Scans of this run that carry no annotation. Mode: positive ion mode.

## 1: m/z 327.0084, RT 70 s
mz 327.011 intensity 100 / mz 98.984 intensity 99 / mz 250.997 intensity 75 / mz 174.990 intensity 69 / mz 152.062 intensity 16 / mz 233.038 intensity 14 / mz 310.238 intensity 11 / mz 215.029 intensity 9
mz 80.978 intensity 8 / mz 175.013 intensity 7 / mz 251.051 intensity 7 / mz 251.032 intensity 6 / mz 167.079 intensity 6 / mz 310.177 intensity 5

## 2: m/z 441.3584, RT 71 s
mz 441.361 intensity 100 / mz 377.352 intensity 37 / mz 405.324 intensity 34 / mz 381.238 intensity 29 / mz 423.368 intensity 17 / mz 221.191 intensity 10 / mz 387.333 intensity 4 / mz 69.081 intensity 4
mz 172.945 intensity 3

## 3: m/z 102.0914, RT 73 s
mz 60.048 intensity 100 / mz 102.093 intensity 73 / mz 60.084 intensity 7 / mz 58.068 intensity 2 / mz 74.100 intensity 2 / mz 59.895 intensity 1

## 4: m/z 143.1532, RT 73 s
mz 143.154 intensity 100 / mz 59.063 intensity 14 / mz 101.107 intensity 11 / mz 102.091 intensity 9 / mz 84.082 intensity 7 / mz 60.049 intensity 5 / mz 101.120 intensity 1 / mz 58.071 intensity 1
mz 101.035 intensity 1 / mz 55.056 intensity 1 / mz 55.066 intensity 1 / mz 69.072 intensity 1 / mz 71.065 intensity 1

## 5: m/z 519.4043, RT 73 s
mz 519.403 intensity 100 / mz 501.389 intensity 56 / mz 184.072 intensity 19 / mz 465.365 intensity 12 / mz 460.243 intensity 12 / mz 403.349 intensity 10 / mz 501.419 intensity 9 / mz 483.377 intensity 9
mz 405.289 intensity 6 / mz 502.317 intensity 6 / mz 502.334 intensity 6 / mz 403.288 intensity 6 / mz 502.413 intensity 5 / mz 483.364 intensity 4

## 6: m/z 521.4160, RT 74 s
mz 184.073 intensity 100 / mz 503.331 intensity 43 / mz 185.076 intensity 31 / mz 104.107 intensity 14 / mz 124.999 intensity 7 / mz 519.684 intensity 5 / mz 105.110 intensity 4 / mz 86.097 intensity 4
mz 338.275 intensity 3 / mz 444.257 intensity 2 / mz 258.110 intensity 2 / mz 166.062 intensity 2

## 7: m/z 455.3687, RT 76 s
mz 455.373 intensity 100 / mz 395.348 intensity 52 / mz 419.350 intensity 48 / mz 377.354 intensity 25 / mz 263.244 intensity 21 / mz 437.368 intensity 20 / mz 401.340 intensity 17 / mz 438.347 intensity 16
mz 281.241 intensity 13 / mz 279.241 intensity 9 / mz 401.354 intensity 7 / mz 377.314 intensity 7 / mz 366.341 intensity 7 / mz 81.068 intensity 5

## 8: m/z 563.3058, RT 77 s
mz 479.181 intensity 100 / mz 545.420 intensity 85 / mz 104.109 intensity 78 / mz 184.073 intensity 45 / mz 502.301 intensity 41 / mz 343.185 intensity 25 / mz 545.443 intensity 21 / mz 503.295 intensity 20
mz 503.317 intensity 20 / mz 502.323 intensity 20 / mz 185.074 intensity 19 / mz 250.984 intensity 7 / mz 240.087 intensity 7 / mz 240.105 intensity 7

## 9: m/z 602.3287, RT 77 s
mz 544.337 intensity 100 / mz 602.324 intensity 84 / mz 184.072 intensity 9 / mz 104.107 intensity 7 / mz 526.324 intensity 6 / mz 542.321 intensity 4 / mz 572.283 intensity 3 / mz 221.002 intensity 2
mz 600.410 intensity 2 / mz 486.316 intensity 2 / mz 486.266 intensity 2 / mz 486.295 intensity 2 / mz 542.256 intensity 2 / mz 502.329 intensity 2

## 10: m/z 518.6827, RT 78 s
mz 455.189 intensity 100 / mz 184.074 intensity 56 / mz 459.231 intensity 50 / mz 456.164 intensity 50 / mz 501.395 intensity 39 / mz 500.407 intensity 39 / mz 488.296 intensity 39 / mz 398.981 intensity 35
mz 456.194 intensity 25 / mz 391.706 intensity 23 / mz 109.105 intensity 18 / mz 313.273 intensity 16 / mz 459.294 intensity 13 / mz 104.109 intensity 12

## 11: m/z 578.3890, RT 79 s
mz 520.338 intensity 100 / mz 578.391 intensity 13 / mz 184.071 intensity 11 / mz 502.325 intensity 6 / mz 104.109 intensity 3

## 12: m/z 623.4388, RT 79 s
mz 623.435 intensity 100 / mz 104.107 intensity 15 / mz 522.348 intensity 7 / mz 542.329 intensity 4 / mz 262.036 intensity 4 / mz 557.311 intensity 2 / mz 522.325 intensity 2 / mz 518.352 intensity 2
mz 483.255 intensity 2 / mz 461.155 intensity 2

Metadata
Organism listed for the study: Homo sapiens
Project: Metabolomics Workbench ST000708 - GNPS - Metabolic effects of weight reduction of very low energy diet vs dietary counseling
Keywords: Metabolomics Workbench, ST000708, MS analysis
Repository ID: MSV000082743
